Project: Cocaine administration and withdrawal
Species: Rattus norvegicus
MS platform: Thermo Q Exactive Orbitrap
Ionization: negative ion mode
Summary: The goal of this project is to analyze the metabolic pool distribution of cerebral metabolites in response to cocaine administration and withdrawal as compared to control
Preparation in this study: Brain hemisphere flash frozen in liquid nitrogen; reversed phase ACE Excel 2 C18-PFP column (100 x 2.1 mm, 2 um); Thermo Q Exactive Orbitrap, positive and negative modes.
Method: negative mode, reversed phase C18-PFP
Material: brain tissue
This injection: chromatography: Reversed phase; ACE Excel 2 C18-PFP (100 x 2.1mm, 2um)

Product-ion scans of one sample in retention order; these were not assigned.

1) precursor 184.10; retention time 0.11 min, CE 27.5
57.22  10
61.96  6
69.03  13
72.95  12
82.85  7
86.92  10
89.00  77
91.00  8
91.93  12
93.09  20
97.10  10
100.98  14
107.92  14
108.95  6
109.85  11
111.04  8
119.90  8
126.29  11
135.01  18
138.49  7
139.13  96
140.07  21
141.12  58
155.01  27
165.01  100
165.84  19
167.17  11
170.03  7

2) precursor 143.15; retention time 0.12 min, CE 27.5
87.15  1
97.93  1
98.94  5
112.97  2
114.05  2
123.83  2
125.00  8
143.00  100

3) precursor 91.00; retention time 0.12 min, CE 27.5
58.94  5
70.98  7
88.99  2
90.95  100

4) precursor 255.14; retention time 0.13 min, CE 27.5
117.05  5
136.83  10
138.15  4
147.07  4
154.91  4
209.95  8
211.09  8
232.07  5
236.11  16
236.80  100
237.60  6
238.21  8
246.29  12
255.06  33

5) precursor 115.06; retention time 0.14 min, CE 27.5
70.93  1
96.97  1
115.15  100

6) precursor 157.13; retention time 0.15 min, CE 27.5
58.93  1
95.07  1
100.97  1
111.10  1
112.85  8
113.87  1
138.41  1
139.19  2
157.01  100

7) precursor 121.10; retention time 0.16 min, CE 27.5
77.01  7
120.95  100

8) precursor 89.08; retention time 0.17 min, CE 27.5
71.06  1
88.92  100

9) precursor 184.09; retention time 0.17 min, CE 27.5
57.17  7
68.73  6
88.96  73
93.12  15
95.02  6
96.89  14
100.89  4
109.01  50
111.05  10
111.91  4
120.99  6
123.91  4
125.00  12
127.15  4
135.10  6
138.98  94
140.00  42
141.03  56
153.00  10
154.11  4
155.03  13
164.98  100
165.99  22
167.08  14

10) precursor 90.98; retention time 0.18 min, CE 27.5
58.96  5
71.01  6
88.90  3
90.90  100

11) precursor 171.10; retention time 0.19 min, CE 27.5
58.98  1
109.15  2
113.03  2
114.84  1
125.12  2
126.06  8
127.04  31
128.03  4
138.10  1
142.07  2
144.05  3
150.15  2
151.92  3
153.03  10
154.03  4
171.09  100

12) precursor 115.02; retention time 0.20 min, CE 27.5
96.93  1
115.01  100

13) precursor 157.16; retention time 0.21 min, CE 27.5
85.02  1
99.08  1
100.67  1
110.95  1
112.91  7
113.88  1
117.01  1
129.13  2
138.94  6
140.09  1
156.99  100

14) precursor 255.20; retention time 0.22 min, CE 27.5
113.20  4
117.88  3
195.06  6
210.61  6
211.27  6
216.05  4
235.97  22
237.02  100
237.92  11
240.93  4
245.96  25
246.60  6
255.06  26

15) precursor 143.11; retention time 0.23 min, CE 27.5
96.80  2
98.01  1
99.00  4
113.08  2
123.83  1
124.95  4
143.02  100

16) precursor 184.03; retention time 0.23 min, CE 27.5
57.17  7
68.90  9
84.14  4
88.94  41
92.82  28
97.06  16
101.03  9
108.72  6
109.41  9
112.95  14
121.07  13
121.91  10
125.08  13
125.97  5
127.07  6
137.20  7
139.06  74
140.15  19
141.11  3
152.95  10
154.85  4
165.11  100
166.10  7
174.92  5
184.30  9

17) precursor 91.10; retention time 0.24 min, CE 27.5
59.04  6
70.89  8
88.96  4
90.97  100

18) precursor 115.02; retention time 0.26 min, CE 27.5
96.91  1
114.92  100

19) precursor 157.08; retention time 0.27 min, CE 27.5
99.00  1
101.08  1
112.43  2
113.08  6
114.04  1
139.01  4
157.07  100

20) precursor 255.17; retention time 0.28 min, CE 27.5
193.16  5
210.84  19
231.93  8
235.89  8
236.96  100
237.89  4
255.22  20

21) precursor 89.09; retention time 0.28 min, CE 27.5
88.02  14
89.00  100

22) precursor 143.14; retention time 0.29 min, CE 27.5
55.05  1
69.93  1
81.22  2
87.06  1
98.85  7
113.11  1
125.01  9
125.95  1
142.97  100

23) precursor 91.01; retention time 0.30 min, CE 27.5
59.02  5
71.01  8
88.98  2
90.95  100

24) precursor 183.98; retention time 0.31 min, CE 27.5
58.95  5
69.01  5
82.98  5
89.03  19
90.94  5
97.13  6
100.99  13
107.26  6
108.99  15
110.93  5
111.95  4
112.77  4
121.06  8
122.83  4
124.99  19
126.06  4
137.09  7
139.03  87
140.14  3
147.00  3
154.81  4
165.06  100
166.26  23
167.10  5
167.97  4

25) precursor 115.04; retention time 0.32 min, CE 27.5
70.94  1
96.92  2
114.96  100

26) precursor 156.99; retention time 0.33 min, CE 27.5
70.90  1
84.76  2
101.10  1
110.88  1
112.08  2
112.98  9
139.06  5
157.00  100

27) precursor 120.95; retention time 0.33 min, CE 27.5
77.01  3
93.08  1
120.87  100

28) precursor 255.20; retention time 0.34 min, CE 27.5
182.92  4
195.04  5
210.98  9
231.91  5
235.90  12
236.90  100
237.98  14
245.01  7
246.06  8
246.90  22
255.00  10

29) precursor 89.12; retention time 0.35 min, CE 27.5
61.01  1
88.91  100

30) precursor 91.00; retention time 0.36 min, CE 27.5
59.04  4
71.01  8
88.93  3
90.87  100

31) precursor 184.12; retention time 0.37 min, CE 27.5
56.81  5
68.94  6
70.98  3
88.96  28
93.13  7
96.69  5
98.98  4
109.07  18
110.09  4
113.08  4
121.03  8
125.07  12
136.25  5
139.00  100
140.17  5
141.07  26
142.25  16
153.07  8
154.91  5
165.06  48
166.16  15
166.91  8

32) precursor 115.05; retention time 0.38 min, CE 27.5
71.06  1
97.09  1
114.93  100

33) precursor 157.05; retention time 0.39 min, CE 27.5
94.91  2
110.94  2
112.10  1
113.04  7
117.10  1
126.96  1
127.83  2
129.07  1
130.02  2
139.09  4
156.99  100

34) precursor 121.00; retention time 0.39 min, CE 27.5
76.90  6
120.96  100

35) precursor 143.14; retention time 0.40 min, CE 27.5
80.97  2
86.87  1
97.03  1
98.83  6
112.91  1
125.01  3
143.05  100

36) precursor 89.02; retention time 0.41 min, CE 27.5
87.89  8
88.97  100

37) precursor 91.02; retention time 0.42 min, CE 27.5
59.03  3
70.98  6
89.03  3
90.98  100

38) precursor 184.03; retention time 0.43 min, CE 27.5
56.99  3
72.90  5
84.10  4
89.05  31
97.02  14
101.20  31
109.06  25
110.28  21
111.10  5
113.00  4
121.02  12
125.07  13
137.23  3
139.02  100
139.93  7
140.93  11
154.93  12
164.91  69
166.25  4

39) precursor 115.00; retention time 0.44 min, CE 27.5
70.89  1
96.97  2
114.94  100

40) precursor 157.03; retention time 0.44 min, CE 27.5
94.96  1
111.10  1
113.00  6
115.10  1
127.09  1
129.12  1
139.02  4
150.96  2
157.09  100

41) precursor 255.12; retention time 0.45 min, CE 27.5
111.21  4
193.20  12
199.23  4
210.85  23
231.95  17
236.02  18
236.97  100
237.99  8
245.55  32
255.07  54

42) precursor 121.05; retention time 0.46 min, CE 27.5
77.04  4
121.09  100

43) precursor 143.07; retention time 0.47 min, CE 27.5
57.97  1
82.94  1
98.99  3
112.91  3
114.77  2
124.99  7
142.99  100

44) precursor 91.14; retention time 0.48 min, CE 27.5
58.99  5
70.98  7
88.97  3
91.03  100

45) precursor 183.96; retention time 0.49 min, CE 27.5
56.82  8
69.10  15
72.90  11
81.16  6
87.06  4
88.95  50
90.84  5
92.04  9
92.95  12
96.10  4
100.96  9
108.99  32
112.05  4
112.86  5
116.83  6
121.08  4
122.80  5
125.26  8
137.21  4
138.99  70
140.06  31
141.23  22
155.31  25
156.13  8
164.98  100

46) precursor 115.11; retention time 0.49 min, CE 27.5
59.00  1
71.09  1
96.93  1
114.98  100

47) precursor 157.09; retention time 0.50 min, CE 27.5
84.93  1
97.08  1
99.01  2
101.01  1
112.89  11
116.98  1
128.99  2
138.08  1
139.06  9
157.03  100

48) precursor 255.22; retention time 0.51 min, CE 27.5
178.98  5
193.06  16
195.07  5
209.76  4
211.18  22
212.05  3
226.98  13
236.89  100
241.04  3
245.75  13
246.67  14
255.35  12

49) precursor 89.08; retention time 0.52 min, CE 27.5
87.91  5
88.99  100

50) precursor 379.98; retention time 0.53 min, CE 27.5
158.91  12
264.02  6
281.98  100
283.07  9
292.11  6
334.99  4
336.02  33
361.35  5
362.17  12

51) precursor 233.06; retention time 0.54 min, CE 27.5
144.88  100
170.93  20
214.86  6
